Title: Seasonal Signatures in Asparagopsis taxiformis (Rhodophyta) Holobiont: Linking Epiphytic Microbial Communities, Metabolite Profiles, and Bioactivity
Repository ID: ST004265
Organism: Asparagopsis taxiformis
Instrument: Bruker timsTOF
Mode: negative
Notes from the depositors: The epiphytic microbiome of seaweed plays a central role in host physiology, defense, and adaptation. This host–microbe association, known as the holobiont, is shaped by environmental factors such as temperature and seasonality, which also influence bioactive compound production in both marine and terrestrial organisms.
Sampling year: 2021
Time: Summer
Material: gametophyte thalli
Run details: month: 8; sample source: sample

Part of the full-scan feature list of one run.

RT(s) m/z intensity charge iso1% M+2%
440 606.644 5.3e3 - - -
440 541.356 5.2e3 1 41 -
440 602.648 2.9e3 - - -
440 608.642 2.8e3 - - -
440 828.791 2.2e3 - - -
440 830.788 1.6e3 - - -
441 826.794 1.5e3 - - -
441 354.237 1.4e3 - - -
443 283.228 3.4e3 - - -
444 225.186 4.0e3 - - -
445 485.282 3.0e3 - - -
445 491.337 2.0e3 - - -
445 429.247 1.1e3 - - -
446 644.741 6.8e3 - - -
446 419.352 5.6e3 - - -
446 421.101 4.5e3 - - -
446 642.743 4.5e3 - - -
446 423.100 3.8e3 - - -
446 417.336 2.3e3 - - -
446 648.738 2.2e3 - - -
446 641.745 1.4e3 - - -
446 246.898 1.2e3 - - -
448 646.740 4.1e3 - - -
449 353.233 5.9e3 - - -
449 426.055 3.9e3 - - -
449 428.052 3.4e3 - - -
449 297.186 3.1e3 - - -
449 433.943 2.8e3 - - -
449 154.063 1.6e3 - - -
450 278.175 2.9e3 - - -
450 690.668 2.6e3 - - -
450 416.663 2.3e3 - - -
450 422.656 1.8e3 - - -
450 119.035 1.7e3 - - -
450 648.717 1.4e3 - - -
451 653.300 5.1e3 - - -
451 490.645 2.5e3 - - -
451 324.754 1.4e3 - - -
452 442.660 2.0e3 - - -
452 718.804 1.7e3 - - -
452 322.757 1.6e3 - - -
452 438.664 1.6e3 - - -
453 282.826 4.1e3 - - -
453 278.830 3.4e3 - - -
453 440.662 2.4e3 - - -
453 692.666 1.9e3 - - -
453 162.841 1.3e3 - - -
455 313.238 5.3e3 - - -
455 158.845 1.4e3 - - -
455 547.106 1.2e3 - - -
456 470.755 4.0e3 - - -
456 468.757 2.4e3 - - -
456 254.749 2.3e3 - - -
456 248.756 2.1e3 - - -
457 441.141 5.0e3 - - -
457 437.125 4.6e3 - - -
457 369.301 3.9e3 - - -
457 138.875 3.8e3 - - -
457 296.741 3.5e3 - - -
457 415.143 3.3e3 - - -
457 294.743 3.3e3 - - -
457 136.877 2.7e3 - - -
457 413.146 2.7e3 - - -
457 472.753 2.3e3 - - -
457 481.076 1.9e3 - - -
457 507.113 1.8e3 - - -
457 459.094 1.7e3 - - -
457 308.826 1.3e3 - - -
459 439.143 4.6e3 - - -
459 367.228 3.7e3 - - -
459 435.127 3.7e3 - - -
459 419.151 2.5e3 - - -
459 505.114 2.0e3 - - -
459 459.172 2.0e3 - - -
459 461.170 1.8e3 - - -
459 762.794 1.8e3 - - -
459 407.221 1.5e3 - - -
459 160.922 1.4e3 - - -
460 782.819 2.9e3 - - -
460 764.792 2.9e3 - - -
460 784.817 2.9e3 - - -
460 578.649 2.5e3 - - -
460 786.817 2.1e3 - - -
460 780.822 1.4e3 - - -
461 381.231 6.0e3 - - -
461 558.603 2.5e3 - - -
461 560.601 2.5e3 - - -
461 637.050 1.7e3 - - -
462 323.186 6.9e3 - - -
462 371.316 3.3e3 - - -
462 315.196 3.2e3 - - -
462 702.894 3.2e3 - - -
462 391.248 1.4e3 - - -
463 447.958 3.8e3 - - -
463 700.896 2.5e3 - - -
463 704.893 2.4e3 - - -
463 294.904 1.2e3 - - -
463 339.236 1.1e3 - - -
464 423.099 6.9e3 - - -
464 421.102 6.8e3 - - -
464 748.899 2.9e3 - - -
466 419.352 4.7e3 - - -
466 425.258 4.6e3 - - -
466 532.991 4.1e3 - - -
466 538.984 4.0e3 - - -
466 750.896 3.4e3 - - -
466 670.972 3.3e3 - - -
466 752.895 2.1e3 - - -
467 828.808 3.2e3 - - -
467 832.804 3.0e3 - - -
467 668.974 2.6e3 - - -
467 616.913 1.9e3 - - -
467 614.916 1.3e3 - - -
468 501.067 6.3e3 - - -
468 830.807 4.4e3 - - -
468 321.211 3.1e3 - - -
468 357.252 3.1e3 - - -
468 263.165 3.0e3 - - -
469 276.990 2.0e3 - - -
469 525.048 1.5e3 - - -
470 532.747 5.1e3 - - -
470 299.259 2.3e3 - - -
470 274.992 2.1e3 - - -
470 450.823 1.9e3 - - -
470 539.042 1.8e3 - - -
470 248.755 1.5e3 - - -
470 558.763 1.3e3 - - -
470 692.806 1.3e3 - - -
472 748.885 3.1e3 - - -
472 750.881 2.7e3 - - -
474 530.749 6.3e3 - - -
474 247.170 6.1e3 - - -
474 716.960 2.6e3 - - -
474 718.957 1.4e3 - - -
475 419.280 6.1e3 1 28 -
475 144.975 3.0e3 - - -
475 658.887 2.7e3 - - -
475 528.751 2.6e3 - - -
475 105.019 2.2e3 - - -
475 534.745 1.9e3 - - -
475 388.155 1.8e3 - - -
477 662.882 3.0e3 - - -
477 746.884 1.2e3 - - -
478 514.754 6.1e3 - - -
478 660.884 3.7e3 - - -
479 510.758 5.6e3 - - -
479 267.195 3.8e3 - - -
479 638.896 3.8e3 - - -
479 636.899 2.9e3 - - -
479 640.896 2.6e3 - - -
479 158.845 1.8e3 - - -
480 720.821 6.7e3 1 23 51
480 309.205 6.6e3 - - -
480 295.189 4.5e3 - - -
480 385.205 3.6e3 - - -
480 686.498 3.1e3 - - -
480 640.511 2.4e3 - - -
480 245.213 2.3e3 - - -
480 162.841 1.9e3 - - -
480 327.180 1.3e3 - - -
482 716.824 4.3e3 - - -
482 684.501 3.3e3 - - -
482 638.512 3.1e3 - - -
482 874.779 2.2e3 - - -
482 876.779 1.5e3 - - -
482 872.781 1.3e3 - - -
483 277.217 7.1e3 - - -
483 236.917 2.8e3 - - -
483 383.174 2.5e3 - - -
483 399.239 2.4e3 - - -
483 535.407 2.3e3 - - -
483 421.147 1.7e3 - - -
483 696.519 1.5e3 - - -
483 238.912 1.4e3 - - -
485 684.902 6.2e3 - - -
485 688.898 5.7e3 - - -
485 419.151 4.1e3 - - -
485 844.720 3.3e3 - - -
485 703.597 2.6e3 - - -
485 842.721 2.4e3 - - -
485 846.720 2.2e3 - - -
485 260.841 1.8e3 - - -
485 403.288 1.7e3 - - -
485 617.482 1.7e3 - - -
485 828.795 1.6e3 - - -
485 134.973 1.6e3 - - -
485 172.910 1.5e3 - - -
487 335.223 6.5e3 - - -
487 924.630 2.0e3 - - -
487 689.579 1.7e3 - - -
488 343.171 2.7e3 - - -
488 352.904 2.6e3 - - -
488 327.290 2.6e3 - - -
488 443.302 2.2e3 - - -
488 457.295 2.0e3 - - -
489 764.810 6.2e3 1 23 -
489 605.043 3.4e3 - - -
489 641.019 3.0e3 - - -
489 429.690 2.8e3 - - -
489 433.686 2.8e3 - - -
489 802.786 2.6e3 - - -
489 762.811 1.8e3 - - -
489 800.787 1.6e3 - - -
489 770.807 1.6e3 - - -
490 431.688 4.1e3 - - -
490 643.017 2.4e3 - - -
490 674.940 2.2e3 - - -
490 672.943 2.1e3 - - -
490 804.785 2.1e3 - - -
490 607.041 1.5e3 - - -
491 381.264 3.8e3 - - -
491 341.233 2.5e3 - - -
491 432.985 1.5e3 - - -
491 221.067 1.3e3 - - -
492 453.204 5.5e3 - - -
492 513.225 3.9e3 - - -
492 497.212 2.7e3 - - -
492 419.316 2.2e3 - - -
492 499.210 2.1e3 - - -
492 465.289 2.1e3 - - -
493 487.184 6.4e3 1 32 -
493 451.206 5.8e3 - - -
493 319.069 4.4e3 - - -
493 511.227 3.8e3 - - -
494 429.247 3.1e3 - - -
494 455.261 2.8e3 - - -
494 638.963 1.9e3 - - -
494 469.236 1.7e3 - - -
496 479.304 5.0e3 1 41 -
496 636.965 2.1e3 - - -
496 647.000 1.4e3 - - -
496 328.904 1.4e3 - - -
497 666.059 3.6e3 - - -
497 457.258 1.8e3 - - -
497 676.939 1.3e3 - - -
498 351.217 4.7e3 - - -
498 326.906 2.5e3 - - -
498 762.862 1.3e3 - - -
500 356.917 2.1e3 - - -
500 345.283 1.9e3 - - -
500 172.958 1.4e3 - - -
501 367.213 3.3e3 - - -
501 407.199 2.6e3 - - -
501 325.275 2.6e3 - - -
501 405.201 2.2e3 - - -
501 570.871 1.9e3 - - -
503 443.141 2.6e3 - - -
503 716.808 2.4e3 - - -
503 718.806 2.0e3 - - -
503 271.228 1.8e3 - - -
503 409.222 1.5e3 - - -
504 327.254 2.0e3 - - -
504 355.321 1.4e3 - - -
505 565.017 6.4e3 - - -
505 449.028 5.9e3 - - -
505 563.020 5.7e3 - - -
505 471.010 5.5e3 - - -
505 176.144 4.6e3 - - -
505 473.008 3.9e3 - - -
505 433.035 3.9e3 - - -
505 437.032 3.8e3 - - -
505 451.026 3.6e3 - - -
505 425.280 3.3e3 - - -
505 469.012 3.1e3 - - -
505 264.161 2.9e3 - - -
505 447.030 2.5e3 - - -
505 567.016 2.2e3 - - -
505 561.021 2.0e3 - - -
505 445.296 1.9e3 - - -
507 596.887 4.8e3 - - -
507 594.889 2.7e3 - - -
508 598.884 2.8e3 - - -
508 511.328 2.3e3 - - -
510 529.099 4.1e3 - - -
510 571.512 3.0e3 - - -
510 635.281 2.5e3 - - -
510 780.720 2.3e3 - - -
510 473.327 1.6e3 - - -
511 691.286 6.3e3 - - -
512 461.052 2.8e3 - - -
512 459.053 1.8e3 - - -
512 328.922 1.7e3 - - -
514 540.808 6.8e3 - - -
514 525.343 3.7e3 - - -
514 502.834 3.3e3 - - -
514 127.002 1.6e3 - - -
514 690.915 1.5e3 - - -
514 134.973 1.5e3 - - -
515 433.332 4.0e3 - - -
515 574.788 3.6e3 - - -
515 576.785 2.8e3 - - -
515 734.840 2.4e3 - - -
515 688.916 2.2e3 - - -
515 686.917 1.8e3 - - -
515 696.866 1.8e3 - - -
515 154.947 1.5e3 - - -
517 429.300 2.6e3 - - -
517 465.224 2.5e3 - - -
517 736.840 2.4e3 - - -
517 698.864 2.4e3 - - -
517 732.843 1.5e3 - - -
518 846.737 2.6e3 - - -
518 501.104 2.3e3 - - -
518 848.734 2.1e3 - - -
518 489.268 1.7e3 - - -
518 363.257 1.6e3 - - -
518 692.289 1.4e3 - - -
520 844.738 2.2e3 - - -
521 447.311 6.4e3 - - -
521 365.218 2.6e3 - - -
523 459.311 4.4e3 - - -
523 359.262 1.6e3 - - -
524 461.326 4.9e3 - - -
526 484.305 6.8e3 - - -
526 391.288 2.2e3 - - -
526 172.958 2.0e3 - - -
526 690.578 1.4e3 - - -
526 308.198 1.3e3 - - -
528 481.332 6.0e3 - - -
528 319.228 5.9e3 - - -
528 341.269 4.8e3 - - -
528 456.269 1.5e3 - - -
530 476.275 4.3e3 - - -
530 350.306 3.3e3 - - -
530 428.338 3.2e3 - - -
532 226.835 1.8e3 - - -
532 144.965 1.7e3 - - -
534 672.292 6.4e3 1 30 -
534 534.302 5.3e3 - - -
534 230.831 1.6e3 - - -
534 536.294 1.4e3 - - -
535 605.463 5.2e3 - - -
535 305.003 1.9e3 - - -
535 391.021 1.6e3 - - -
537 256.158 7.0e3 - - -
537 429.337 7.0e3 - - -
537 621.404 6.2e3 1 49 -
537 301.239 5.0e3 - - -
537 897.811 4.6e3 1 74 -
537 439.171 4.0e3 - - -
537 681.321 3.8e3 1 62 -
537 525.210 3.7e3 - - -
537 176.949 3.4e3 - - -
537 256.846 3.2e3 - - -
537 495.318 3.2e3 - - -
537 315.189 2.9e3 - - -
537 353.216 2.7e3 - - -
537 373.203 2.7e3 - - -
537 678.277 2.0e3 - - -
537 641.306 1.7e3 - - -
537 240.908 1.5e3 - - -
539 605.270 3.8e3 - - -
539 411.169 3.3e3 - - -
539 355.321 3.2e3 - - -
539 471.223 2.6e3 - - -
539 365.264 1.6e3 - - -
539 443.142 1.5e3 - - -
539 160.843 1.4e3 - - -
539 236.105 1.2e3 - - -
541 780.738 4.7e3 - - -
541 441.300 4.6e3 - - -
541 782.736 4.5e3 - - -
541 667.305 1.8e3 - - -
541 521.218 1.5e3 - - -
543 784.734 4.0e3 - - -
543 778.741 1.9e3 - - -
543 477.279 1.6e3 - - -
543 345.015 1.5e3 - - -
543 888.573 1.4e3 - - -
543 811.556 1.4e3 - - -
543 820.709 1.2e3 - - -
545 634.879 6.6e3 - - -
545 636.877 4.3e3 - - -
545 425.185 2.1e3 - - -
545 812.545 1.8e3 - - -
545 786.733 1.8e3 - - -
547 473.327 4.6e3 - - -
547 700.879 3.2e3 - - -
547 455.271 2.4e3 - - -
547 638.876 1.7e3 - - -
547 164.919 1.5e3 - - -
547 553.311 1.3e3 - - -
548 401.308 5.8e3 - - -
548 419.316 2.7e3 - - -
548 624.918 2.6e3 - - -
552 468.231 2.6e3 - - -
552 296.267 2.0e3 - - -
552 469.229 1.8e3 - - -
552 475.342 1.8e3 - - -
554 481.055 4.3e3 - - -
554 499.041 4.1e3 - - -
554 501.039 3.0e3 - - -
554 497.042 2.3e3 - - -
554 226.835 1.3e3 - - -
556 447.133 7.0e3 - - -
556 460.346 5.6e3 - - -
556 314.893 1.8e3 - - -
556 178.945 1.7e3 - - -
556 507.199 1.4e3 - - -
556 526.212 1.4e3 - - -
